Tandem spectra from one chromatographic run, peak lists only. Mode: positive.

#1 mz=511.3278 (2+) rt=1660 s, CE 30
73.0289 12
80.0546 9
87.0447 18
89.0606 100
91.5921 33
97.5468 8
102.0683 15
133.0860 65
177.1127 22
202.5903 8
227.3855 9
379.9088 10
541.9799 10
928.6487 9

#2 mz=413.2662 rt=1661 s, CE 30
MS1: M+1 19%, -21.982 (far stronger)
55.0572 19
90.9773 33
152.9360 24
178.0058 26
185.0284 21
226.9662 23
251.0036 64
269.0150 100
301.1427 32
302.7869 23
311.0606 42
413.2691 38

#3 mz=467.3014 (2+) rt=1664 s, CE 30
73.0291 10
80.0554 17
87.0448 12
89.0606 100
91.5889 6
91.5951 10
102.0680 12
124.0815 8
133.0863 90
134.0899 6
149.1179 8
155.0996 12
177.1122 33
221.1387 6

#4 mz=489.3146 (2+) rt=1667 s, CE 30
73.0289 7
80.0553 12
87.0447 22
89.0605 100
90.0639 8
91.5924 12
102.0680 10
124.0810 8
133.0864 73
149.1176 7
177.1124 23
221.1389 9
327.2535 16
328.2572 9

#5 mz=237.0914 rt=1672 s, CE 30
97.0083 38
106.9926 46
111.9852 9
125.0030 100
130.9789 8
134.9871 35
149.0237 22
149.0390 7
152.9978 87
167.0497 22
174.0218 8
177.0341 12
179.1434 14
195.0455 13

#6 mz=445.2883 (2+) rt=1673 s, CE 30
73.0292 11
80.0555 12
87.0447 17
89.0605 100
91.0580 6
91.5908 6
102.0680 12
133.0865 73
149.1173 7
177.1129 31
221.1393 6
359.0275 11
360.0291 8
441.5085 6

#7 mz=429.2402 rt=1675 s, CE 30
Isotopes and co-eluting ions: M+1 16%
66.7426 42
88.1880 45
91.5916 100
107.0267 48
125.6727 55
128.5912 53
205.5332 56
244.8743 52
250.6116 49
309.0062 57

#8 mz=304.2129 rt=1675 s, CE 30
69.0707 28
111.1174 100
112.1206 8
199.1695 7

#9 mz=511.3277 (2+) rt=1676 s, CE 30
73.0290 11
80.0553 11
87.0447 18
89.0607 100
90.0630 9
91.5910 12
102.0681 21
133.0862 93
133.2247 10
177.1124 22
199.1244 10
218.4568 9
221.6404 9
614.2655 9

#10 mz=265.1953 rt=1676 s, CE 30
59.0503 9
78.9980 8
84.9604 91
87.0448 8
97.0083 100
102.9712 16
127.0732 59
139.0552 32
139.0729 64
145.0178 13
149.0239 17
163.0282 53
181.0394 10
205.0758 14

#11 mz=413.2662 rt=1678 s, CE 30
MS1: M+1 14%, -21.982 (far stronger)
77.1028 23
90.9770 22
153.9887 24
251.0033 94
269.0143 100
374.7600 27

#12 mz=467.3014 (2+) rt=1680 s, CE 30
73.0291 8
80.0552 12
87.0448 14
89.0606 100
91.5926 13
102.0681 13
124.0811 10
131.0705 7
133.0864 74
146.0937 6
149.1184 7
155.0995 12
177.1125 33
283.1747 7

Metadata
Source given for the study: Reticulitermes speratus
MS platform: Q Exactive
Run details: organism: Reticulitermes speratus; isolate: PKMC_MT548; tissue: Primary king midgut content; sex: male
